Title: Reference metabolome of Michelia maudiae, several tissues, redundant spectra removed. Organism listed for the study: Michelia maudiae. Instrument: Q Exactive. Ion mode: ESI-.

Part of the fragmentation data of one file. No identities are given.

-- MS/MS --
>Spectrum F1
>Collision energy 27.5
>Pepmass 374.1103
61.9872 <100>

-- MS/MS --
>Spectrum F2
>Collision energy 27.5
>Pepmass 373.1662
59.0127 <21>,
117.0338 <22>,
119.0494 <20>,
121.0288 <2>,
145.0289 <100>,
146.0324 <5>,
163.0396 <15>,
313.1407 <2>,
373.1663 <78>

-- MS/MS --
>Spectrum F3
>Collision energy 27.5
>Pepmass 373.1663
59.0127 <14>,
117.0338 <23>,
119.0494 <81>,
120.0528 <3>,
145.0289 <100>,
146.0323 <4>,
163.0396 <17>,
247.0978 <3>,
313.1443 <3>,
373.1664 <80>

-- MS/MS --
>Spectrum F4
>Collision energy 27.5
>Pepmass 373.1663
59.0126 <15>,
117.0338 <23>,
119.0494 <14>,
145.0289 <100>,
146.0322 <5>,
313.1444 <2>,
373.1663 <45>

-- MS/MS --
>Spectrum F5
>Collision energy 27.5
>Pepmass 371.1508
59.0127 <14>,
93.0337 <2>,
117.0338 <100>,
118.0365 <3>,
119.0494 <21>,
121.0287 <80>,
122.0320 <3>,
123.0444 <29>,
133.0288 <18>,
134.0368 <7>,
145.0289 <62>,
146.0324 <4>,
162.0317 <90>,
163.0396 <27>,
327.1613 <4>,
371.1505 <52>

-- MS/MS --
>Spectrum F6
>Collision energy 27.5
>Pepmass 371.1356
59.0127 <100>,
71.0127 <11>,
73.0284 <14>,
83.0128 <2>,
85.0285 <7>,
87.0079 <2>,
89.0236 <3>,
101.0236 <13>,
113.0237 <2>,
161.0452 <13>,
179.0347 <5>,
191.0564 <4>,
194.0584 <5>,
209.0819 <12>,
269.1037 <81>,
270.1079 <7>

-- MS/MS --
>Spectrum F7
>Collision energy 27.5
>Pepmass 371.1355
59.0126 <100>,
71.0128 <13>,
73.0284 <17>,
75.0076 <7>,
83.0127 <3>,
85.0284 <11>,
87.0077 <5>,
89.0235 <4>,
99.0078 <4>,
101.0235 <10>,
113.0234 <8>,
121.0288 <32>,
161.0451 <16>,
249.0617 <19>,
269.1037 <71>,
270.1070 <5>

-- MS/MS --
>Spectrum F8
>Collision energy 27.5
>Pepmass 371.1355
55.0177 <2>,
58.0047 <4>,
59.0126 <96>,
71.0127 <59>,
72.9919 <7>,
73.0284 <2>,
75.0077 <3>,
83.0126 <4>,
85.0284 <14>,
87.0076 <4>,
89.0234 <65>,
95.0127 <4>,
99.0077 <2>,
101.0234 <40>,
113.0235 <24>,
119.0341 <29>,
121.0286 <10>,
143.0346 <2>,
147.0811 <3>,
161.0453 <3>,
179.0558 <2>,
191.0563 <2>,
371.1357 <100>

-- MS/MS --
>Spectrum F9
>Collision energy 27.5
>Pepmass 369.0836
59.0127 <2>,
67.0179 <4>,
71.0126 <3>,
85.0284 <9>,
87.0078 <8>,
93.0336 <27>,
111.0444 <5>,
123.0444 <31>,
124.0478 <2>,
127.0393 <2>,
133.0287 <11>,
173.0451 <20>,
177.0191 <10>,
191.0558 <100>,
192.0593 <5>,
195.0298 <10>,
351.0728 <2>,
369.0830 <19>

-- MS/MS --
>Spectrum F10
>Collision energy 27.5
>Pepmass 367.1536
59.0127 <27>,
71.0126 <5>,
73.0283 <2>,
85.0282 <3>,
89.0233 <3>,
101.0232 <3>,
101.0387 <5>,
113.0236 <4>,
119.0494 <100>,
120.0527 <6>,
161.0239 <3>,
161.0452 <6>,
161.0596 <2>,
162.0676 <3>,
163.0394 <9>,
163.0757 <3>,
166.1124 <2>,
205.0500 <3>,
205.1226 <3>,
307.1035 <5>,
367.1529 <15>

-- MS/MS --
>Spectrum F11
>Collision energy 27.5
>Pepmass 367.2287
59.0125 <2>,
93.0334 <1>,
117.0338 <52>,
119.0495 <12>,
121.0287 <44>,
122.0322 <2>,
123.0444 <15>,
133.0288 <11>,
134.0369 <4>,
145.0290 <20>,
149.0236 <1>,
162.0317 <19>,
163.0396 <7>,
307.1036 <2>,
367.2286 <100>

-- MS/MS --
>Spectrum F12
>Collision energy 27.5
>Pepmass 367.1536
59.0126 <33>,
71.0126 <5>,
80.9638 <2>,
85.0287 <2>,
93.0336 <7>,
113.0242 <2>,
119.0494 <100>,
120.0527 <4>,
135.0445 <2>,
157.7996 <2>,
161.0244 <2>,
161.0449 <3>,
163.0396 <74>,
164.0431 <4>,
173.0447 <4>,
191.0564 <3>,
248.7655 <2>,
307.1051 <2>,
307.1768 <2>,
344.0395 <2>,
363.7104 <2>,
367.1530 <2>

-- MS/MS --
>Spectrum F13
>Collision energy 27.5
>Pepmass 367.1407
73.0284 <3>,
148.0524 <100>,
149.0557 <5>,
163.0759 <90>,
164.0793 <5>

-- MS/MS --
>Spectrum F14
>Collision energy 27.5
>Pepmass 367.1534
59.0127 <100>,
61.9871 <15>,
71.0127 <58>,
73.0283 <22>,
85.0284 <23>,
87.0077 <16>,
89.0233 <26>,
93.0337 <44>,
98.0233 <14>,
101.0233 <34>,
111.0441 <15>,
113.0233 <21>,
119.0337 <15>,
119.0492 <38>,
121.0288 <24>,
137.0234 <21>,
139.0394 <15>,
149.0232 <43>,
161.0449 <19>,
163.0394 <32>,
165.0181 <16>,
167.0344 <20>,
191.0560 <85>,
193.0143 <37>,
235.1188 <36>,
307.1035 <18>,
348.2432 <13>,
367.1555 <89>

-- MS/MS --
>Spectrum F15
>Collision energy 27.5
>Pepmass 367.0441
59.0126 <4>,
163.0758 <2>,
285.0411 <100>,
286.0446 <9>

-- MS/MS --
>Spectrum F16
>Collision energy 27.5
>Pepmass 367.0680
59.0126 <9>,
71.0127 <4>,
73.0285 <5>,
81.0335 <5>,
83.0492 <4>,
85.0284 <4>,
87.0079 <6>,
93.0336 <39>,
95.0493 <10>,
109.0287 <16>,
111.0445 <9>,
121.0287 <22>,
123.0081 <14>,
123.0443 <11>,
124.0161 <7>,
125.0237 <5>,
133.0287 <4>,
135.0447 <5>,
137.0238 <43>,
139.0395 <38>,
147.0081 <4>,
148.0163 <3>,
149.0238 <40>,
151.0399 <7>,
155.0344 <5>,
165.0189 <31>,
167.0346 <37>,
173.0451 <13>,
177.0188 <4>,
179.0346 <5>,
191.0560 <23>,
193.0140 <100>,
194.0173 <5>,
211.0248 <18>,
349.0575 <8>,
367.0670 <16>

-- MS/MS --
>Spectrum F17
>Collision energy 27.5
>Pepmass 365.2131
59.0127 <3>,
117.0338 <41>,
118.0358 <1>,
119.0497 <4>,
121.0288 <38>,
123.0445 <12>,
133.0288 <9>,
134.0365 <3>,
145.0289 <28>,
146.0326 <2>,
162.0318 <19>,
163.0386 <3>,
321.2237 <2>,
365.2129 <100>

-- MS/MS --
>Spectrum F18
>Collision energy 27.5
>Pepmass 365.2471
59.0127 <100>,
64.0966 <34>,
121.0289 <41>,
173.9666 <27>,
285.9881 <28>

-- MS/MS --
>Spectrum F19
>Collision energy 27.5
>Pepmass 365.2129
117.0338 <40>,
118.0421 <1>,
119.0495 <5>,
121.0287 <32>,
122.0320 <1>,
123.0444 <10>,
133.0289 <7>,
134.0368 <3>,
145.0289 <47>,
146.0322 <2>,
162.0318 <14>,
163.0392 <3>,
321.2228 <2>,
365.2128 <100>

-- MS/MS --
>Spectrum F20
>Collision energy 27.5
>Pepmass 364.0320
61.9872 <100>,
63.0228 <3>,
65.0021 <7>,
69.9783 <5>,
83.0126 <4>,
93.0337 <2>,
107.0130 <11>,
121.0287 <10>,
151.0032 <41>,
152.9952 <2>,
169.0140 <3>,
178.9984 <17>,
301.0360 <97>,
302.0392 <9>

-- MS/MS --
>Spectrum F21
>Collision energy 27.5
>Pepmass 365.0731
59.0127 <5>,
71.0127 <4>,
85.0284 <7>,
93.0335 <4>,
111.0078 <3>,
112.9872 <9>,
127.0396 <2>,
142.9974 <4>,
173.0087 <7>,
173.0447 <4>,
191.0559 <100>,
192.0600 <5>

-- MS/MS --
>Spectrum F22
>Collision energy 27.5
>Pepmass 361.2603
59.0126 <100>,
301.1673 <2>

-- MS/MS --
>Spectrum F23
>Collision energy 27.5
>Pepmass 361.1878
55.0177 <2>,
57.0335 <2>,
59.0126 <21>,
71.0127 <16>,
72.9919 <2>,
73.0284 <6>,
83.0128 <4>,
85.0285 <8>,
89.0235 <4>,
93.0336 <3>,
95.0128 <2>,
99.0076 <2>,
101.0235 <13>,
109.0288 <7>,
113.0237 <4>,
119.0344 <2>,
121.0288 <22>,
122.0368 <14>,
123.0446 <2>,
124.0158 <3>,
135.0443 <3>,
136.0525 <2>,
137.0239 <3>,
147.0445 <10>,
149.0599 <2>,
154.0267 <3>,
161.0602 <3>,
165.0553 <30>,
179.0709 <10>,
199.1337 <9>,
209.0806 <2>,
209.1186 <3>,
313.1448 <2>,
315.1242 <3>,
346.1426 <9>,
361.1852 <100>

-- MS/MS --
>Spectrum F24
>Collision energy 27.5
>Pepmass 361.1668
59.0127 <11>,
71.0127 <7>,
73.0284 <2>,
83.0128 <1>,
85.0284 <4>,
89.0235 <2>,
93.0337 <3>,
101.0236 <5>,
109.0286 <8>,
113.0237 <2>,
121.0287 <34>,
122.0367 <21>,
123.0449 <4>,
124.0157 <2>,
129.0340 <1>,
134.0369 <1>,
135.0446 <4>,
136.0526 <2>,
137.0238 <4>,
146.0368 <2>,
147.0445 <13>,
148.0518 <2>,
149.0602 <2>,
154.0266 <3>,
161.0602 <5>,
165.0553 <36>,
166.0589 <1>,
178.0629 <1>,
179.0710 <14>,
199.1335 <3>,
209.1187 <4>,
223.0978 <1>,
313.1454 <1>,
315.1246 <4>,
346.1429 <11>,
361.1682 <100>

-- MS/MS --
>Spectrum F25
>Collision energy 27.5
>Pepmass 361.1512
55.0177 <1>,
57.0334 <1>,
58.0048 <1>,
59.0127 <25>,
60.0155 <1>,
63.9343 <1>,
71.0127 <20>,
72.9919 <3>,
73.0283 <5>,
83.0129 <4>,
85.0285 <8>,
87.0078 <2>,
89.0234 <9>,
95.0128 <1>,
99.0077 <2>,
101.0235 <14>,
109.0655 <1>,
113.0236 <5>,
119.0342 <4>,
123.0447 <1>,
123.0807 <4>,
124.0153 <1>,
125.0599 <1>,
137.0964 <3>,
138.0682 <4>,
151.0392 <2>,
153.0917 <11>,
155.1069 <1>,
163.0400 <1>,
181.0869 <8>,
199.0975 <31>,
200.1010 <1>,
241.1082 <1>,
281.0714 <1>,
312.9273 <1>,
361.1511 <100>

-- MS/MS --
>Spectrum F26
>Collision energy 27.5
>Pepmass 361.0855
59.0127 <18>,
61.9871 <5>,
93.0336 <4>,
117.0336 <5>,
119.0494 <48>,
121.0286 <5>,
133.0290 <3>,
134.0366 <3>,
145.0287 <10>,
149.0231 <3>,
161.0237 <7>,
163.0396 <100>,
164.0433 <6>,
165.0197 <3>,
167.1074 <3>,
177.0186 <3>,
217.0021 <4>,
219.9760 <3>,
285.1492 <5>,
329.1403 <5>

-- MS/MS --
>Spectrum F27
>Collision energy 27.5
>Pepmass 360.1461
59.0126 <1>,
64.0181 <3>,
65.0020 <1>,
65.9974 <15>,
66.0337 <1>,
70.0357 <2>,
78.0337 <1>,
83.0128 <1>,
93.0337 <1>,
94.0289 <3>,
95.0126 <1>,
105.0337 <1>,
106.0290 <1>,
121.0158 <1>,
122.0239 <7>,
123.0083 <2>,
123.0322 <1>,
132.0078 <1>,
133.0176 <1>,
133.0288 <3>,
134.0241 <2>,
134.0356 <1>,
139.0398 <1>,
148.0159 <1>,
149.0120 <1>,
149.0236 <5>,
150.0189 <5>,
160.0038 <1>,
162.0193 <3>,
176.0101 <1>,
177.0190 <17>,
178.0124 <2>,
190.0139 <1>,
224.0202 <1>,
330.1482 <1>,
360.1461 <100>

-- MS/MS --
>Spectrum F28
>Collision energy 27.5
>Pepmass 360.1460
59.0125 <1>,
65.9974 <2>,
78.0338 <1>,
94.0287 <1>,
105.0211 <1>,
106.0292 <2>,
118.0291 <3>,
120.0084 <1>,
121.0289 <3>,
122.0237 <2>,
123.0079 <1>,
131.0134 <1>,
133.0163 <2>,
133.0287 <1>,
134.0242 <3>,
149.0238 <5>,
150.0190 <1>,
150.0312 <1>,
159.0081 <1>,
161.0111 <1>,
162.0192 <6>,
177.0190 <31>,
178.0222 <1>,
190.0145 <1>,
206.0085 <1>,
224.0201 <1>,
330.1491 <1>,
360.1461 <100>

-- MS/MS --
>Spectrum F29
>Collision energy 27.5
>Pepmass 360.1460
64.0181 <2>,
65.9974 <15>,
66.0338 <1>,
78.0338 <1>,
83.0129 <1>,
93.0338 <1>,
94.0288 <3>,
95.0129 <1>,
105.0338 <1>,
106.0289 <1>,
121.0159 <1>,
121.0282 <1>,
122.0240 <8>,
123.0081 <2>,
123.0327 <1>,
133.0162 <1>,
133.0289 <2>,
134.0242 <2>,
139.0395 <1>,
148.0157 <1>,
149.0237 <5>,
150.0192 <4>,
150.0307 <1>,
151.0274 <1>,
160.0034 <1>,
162.0192 <3>,
176.0108 <1>,
177.0190 <17>,
178.0121 <2>,
206.0098 <1>,
224.0199 <2>,
330.1469 <1>,
360.1460 <100>

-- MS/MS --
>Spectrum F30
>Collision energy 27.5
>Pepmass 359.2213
59.0126 <28>,
145.0290 <3>,
277.2177 <100>,
278.2211 <11>,
359.2210 <25>

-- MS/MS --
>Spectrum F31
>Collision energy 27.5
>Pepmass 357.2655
57.0334 <44>,
69.0334 <4>,
71.0490 <2>,
85.0648 <12>,
97.0649 <2>,
99.0806 <9>,
113.0964 <2>,
123.0807 <3>,
125.0964 <7>,
135.0444 <2>,
141.0915 <1>,
143.1071 <30>,
144.1105 <2>,
155.1072 <1>,
171.1386 <3>,
181.1595 <2>,
195.1391 <2>,
211.1700 <4>,
229.1810 <50>,
230.1848 <4>,
297.2442 <3>,
313.2756 <33>,
314.2794 <4>,
357.2653 <100>

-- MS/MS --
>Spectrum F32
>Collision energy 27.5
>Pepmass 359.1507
117.0338 <35>,
119.0494 <5>,
121.0287 <7>,
123.0444 <3>,
145.0289 <100>,
146.0323 <5>,
153.0913 <2>,
162.0318 <3>,
163.0397 <2>,
223.0977 <2>,
327.1244 <4>,
359.1508 <53>

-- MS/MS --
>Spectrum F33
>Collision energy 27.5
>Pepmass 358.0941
59.0126 <5>,
61.9872 <100>,
121.0291 <3>,
133.0290 <13>,
133.0652 <7>,
137.0604 <2>,
145.0288 <4>,
161.0239 <74>,
162.0273 <5>,
217.0037 <3>,
295.0981 <12>

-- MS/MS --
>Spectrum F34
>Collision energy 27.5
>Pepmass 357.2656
57.0334 <43>,
59.0126 <12>,
69.0333 <4>,
70.0036 <3>,
71.0128 <4>,
73.0282 <4>,
85.0648 <13>,
97.0648 <3>,
99.0805 <9>,
101.0234 <3>,
113.0963 <3>,
121.0286 <5>,
125.0964 <8>,
135.0446 <6>,
143.1071 <29>,
146.0369 <17>,
151.0395 <2>,
161.0241 <2>,
161.0450 <6>,
161.0603 <6>,
163.0395 <3>,
164.0475 <10>,
179.0347 <8>,
179.0709 <29>,
180.0743 <3>,
194.0583 <5>,
211.1701 <5>,
229.1810 <45>,
230.1846 <3>,
297.2449 <4>,
309.0776 <2>,
313.2756 <28>,
314.2791 <3>,
315.1818 <17>,
324.1013 <6>,
357.2654 <100>

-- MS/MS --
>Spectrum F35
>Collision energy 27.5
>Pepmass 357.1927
59.0126 <37>,
71.0127 <15>,
73.0284 <35>,
83.0127 <3>,
85.0284 <5>,
87.0076 <3>,
89.0233 <6>,
101.0234 <17>,
113.0236 <2>,
119.0341 <5>,
161.0450 <36>,
315.1818 <100>,
316.1852 <9>,
357.1922 <2>

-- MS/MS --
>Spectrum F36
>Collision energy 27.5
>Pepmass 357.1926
59.0127 <22>,
71.0127 <17>,
73.0284 <28>,
83.0127 <2>,
85.0284 <4>,
87.0077 <3>,
89.0234 <5>,
101.0235 <17>,
113.0236 <2>,
119.0341 <4>,
135.0446 <3>,
136.0159 <7>,
137.0240 <2>,
151.0394 <9>,
161.0451 <33>,
315.1820 <100>,
316.1852 <10>

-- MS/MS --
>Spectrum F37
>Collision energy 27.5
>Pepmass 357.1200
59.0127 <58>,
71.0127 <15>,
73.0284 <11>,
75.0077 <2>,
83.0130 <2>,
85.0285 <3>,
89.0235 <11>,
101.0235 <13>,
107.0492 <8>,
113.0235 <5>,
119.0345 <5>,
135.0445 <100>,
136.0477 <5>,
161.0450 <4>,
165.0402 <5>,
191.0558 <3>,
297.1228 <10>,
315.1095 <25>,
357.1205 <10>

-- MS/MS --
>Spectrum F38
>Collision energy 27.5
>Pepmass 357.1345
121.0287 <8>,
122.0367 <3>,
136.0159 <72>,
137.0225 <3>,
151.0395 <100>,
152.0428 <5>,
342.1116 <4>,
357.1351 <25>

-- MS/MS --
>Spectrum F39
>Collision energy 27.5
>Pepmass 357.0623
121.0287 <100>,
122.0321 <4>,
181.0655 <7>,
225.0557 <5>,
313.0724 <8>,
357.0623 <36>

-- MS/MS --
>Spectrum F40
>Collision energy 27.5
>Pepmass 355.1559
59.0127 <44>,
71.0126 <2>,
93.0334 <2>,
101.0236 <1>,
117.0338 <56>,
119.0494 <7>,
121.0287 <41>,
122.0322 <1>,
123.0444 <15>,
133.0289 <11>,
133.0653 <3>,
134.0366 <5>,
145.0289 <46>,
146.0325 <2>,
161.0451 <2>,
162.0317 <21>,
163.0398 <7>,
295.1344 <5>,
317.1660 <2>,
355.1558 <100>
